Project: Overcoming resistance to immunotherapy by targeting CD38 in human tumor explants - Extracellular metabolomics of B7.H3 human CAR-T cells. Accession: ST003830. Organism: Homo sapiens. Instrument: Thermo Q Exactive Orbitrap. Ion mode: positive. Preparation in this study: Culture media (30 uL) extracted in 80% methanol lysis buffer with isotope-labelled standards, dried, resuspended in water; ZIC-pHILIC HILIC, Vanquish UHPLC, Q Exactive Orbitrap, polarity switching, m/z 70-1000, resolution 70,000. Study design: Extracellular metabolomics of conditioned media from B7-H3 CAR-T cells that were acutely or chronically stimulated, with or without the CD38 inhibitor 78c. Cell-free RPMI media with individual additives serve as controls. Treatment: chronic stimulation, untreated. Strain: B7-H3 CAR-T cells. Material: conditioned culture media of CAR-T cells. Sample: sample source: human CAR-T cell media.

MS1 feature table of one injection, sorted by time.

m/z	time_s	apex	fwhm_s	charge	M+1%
118.053	367	1.7e6	8	-	-
118.094	368	9.0e5	21	-	-
118.073	368	7.2e5	10	-	-
171.028	368	3.6e5	18	-	-
248.149	369	1.0e6	17	-	-
276.108	370	7.4e5	17	-	-
150.052	371	1.5e6	7	-	-
90.066	372	7.3e5	14	-	-
156.077	372	4.1e5	9	-	-
242.284	372	4.1e5	17	-	-
273.160	372	3.6e5	17	-	-
118.121	372	3.1e5	9	-	-
217.104	372	2.9e5	15	-	-
188.061	375	1.2e6	9	-	-
189.068	375	6.6e5	20	-	-
337.162	375	5.9e5	13	-	-
239.086	375	5.9e5	16	-	-
237.196	375	3.4e5	52	-	-
172.097	375	2.8e5	7	-	-
170.060	376	2.4e6	18	-	-
227.079	376	1.4e6	18	-	-
206.095	376	1.1e6	17	-	-
160.108	376	8.3e5	14	-	-
117.057	376	7.7e5	7	-	-
160.095	376	6.2e5	15	-	-
142.123	376	5.1e5	84	-	-
154.050	376	3.5e5	17	-	-
322.176	376	3.4e5	17	-	-
307.111	376	3.0e5	36	-	-
130.065	377	1.2e6	20	-	-
153.058	377	1.1e6	21	-	-
150.068	377	8.2e5	21	-	-
142.065	377	7.0e5	20	-	-
218.121	377	6.7e5	31	-	-
410.190	377	4.6e5	11	-	-
187.144	377	3.7e5	26	-	-
162.113	377	3.7e5	15	-	-
105.052	377	3.3e5	13	-	-
234.149	377	3.0e5	14	-	-
289.118	377	3.0e5	20	-	-
143.073	378	9.9e5	20	-	-
150.071	378	4.1e5	21	-	-
157.097	378	3.1e5	17	-	-
173.137	378	2.8e5	11	-	-
150.064	379	2.3e6	24	-	-
150.067	379	1.4e6	21	-	-
188.078	379	8.1e5	21	-	-
150.079	379	5.8e5	9	-	-
74.024	379	5.0e5	20	-	-
150.038	379	5.0e5	15	-	-
246.124	379	3.0e5	13	-	-
74.060	379	2.9e5	34	-	-
109.063	380	2.6e6	20	-	-
87.026	380	2.1e6	21	-	-
249.061	380	1.5e6	20	1	20
409.187	380	1.4e6	16	-	-
115.054	380	7.4e5	14	-	-
146.081	380	5.6e5	60	-	-
171.063	380	4.6e5	16	-	-
188.139	380	3.9e5	15	-	-
205.018	380	3.0e5	22	-	-
155.075	380	2.8e5	20	-	-
164.092	380	2.8e5	11	-	-
155.069	382	1.8e6	21	-	-
208.118	382	1.8e6	22	-	-
105.037	382	1.1e6	22	-	-
243.053	382	7.7e5	20	-	-
160.076	382	6.2e5	15	-	-
115.021	382	6.2e5	20	-	-
107.066	382	5.1e5	14	-	-
157.072	382	4.0e5	16	-	-
175.087	382	2.8e5	39	-	-
151.058	383	3.3e6	22	-	-
282.120	383	2.3e6	18	1	28
158.068	383	2.1e6	20	-	-
138.055	383	1.9e6	7	1	10
194.022	383	9.0e5	22	-	-
117.057	383	7.1e5	10	-	-
205.082	383	5.7e5	17	-	-
119.069	383	5.6e5	15	-	-
189.087	383	5.0e5	10	-	-
150.065	384	3.0e6	22	-	-
151.055	384	1.5e6	21	-	-
150.009	384	1.1e6	9	-	-
133.037	384	8.6e5	17	-	-
133.037	384	7.2e5	22	-	-
85.029	384	6.7e5	20	-	-
140.044	384	6.6e5	22	-	-
100.051	384	6.4e5	13	-	-
291.116	384	5.1e5	17	-	-
75.026	384	3.4e5	17	-	-
191.085	384	3.1e5	26	-	-
236.077	385	3.1e5	17	-	-
138.055	386	1.9e6	7	-	-
134.031	386	8.8e5	22	-	-
150.109	386	7.9e5	6	-	-
388.190	386	5.8e5	16	-	-
105.001	386	4.8e5	22	-	-
196.097	386	4.4e5	17	-	-
152.065	386	4.2e5	22	-	-
